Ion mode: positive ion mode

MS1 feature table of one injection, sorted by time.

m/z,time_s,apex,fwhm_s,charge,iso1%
90.507,270,4.6e3,17,-,-
260.922,270,2.2e3,3,-,-
223.990,270,2.0e3,10,-,-
192.139,270,2.9e3,3,-,-
353.145,270,3.5e3,3,-,-
91.505,270,2.3e3,22,-,-
273.953,271,7.6e3,2,-,-
229.141,271,5.7e3,89,-,-
216.951,271,4.1e3,8,-,-
758.568,272,5.3e3,17,-,-
219.896,272,3.5e3,3,-,-
218.151,272,7.6e3,31,-,-
181.122,272,4.5e3,3,-,-
165.988,272,2.1e3,5,-,-
255.010,273,4.2e3,12,-,-
221.020,273,2.1e3,3,-,-
761.586,273,4.3e3,13,-,-
627.530,273,3.5e3,6,-,-
125.083,273,3.0e3,26,-,-
257.979,273,2.5e3,3,-,-
229.939,273,2.0e3,6,-,-
557.216,274,7.1e3,2,1,33
287.097,274,3.1e3,1,-,-
302.929,274,2.5e3,7,-,-
552.263,274,2.3e3,1,-,-
605.546,274,3.8e3,9,-,-
191.940,274,2.0e3,30,-,-
278.024,274,3.8e3,6,-,-
225.911,274,3.7e3,6,-,-
216.947,274,2.3e3,6,-,-
344.870,274,2.2e3,3,-,-
236.999,275,7.7e3,15,-,-
216.083,275,2.7e3,3,-,-
289.922,275,2.3e3,3,-,-
91.506,275,2.3e3,5,-,-
232.203,275,3.0e3,2,-,-
703.567,275,2.4e3,1,-,-
215.927,275,2.3e3,4,-,-
278.027,275,3.7e3,3,-,-
165.990,275,2.3e3,2,-,-
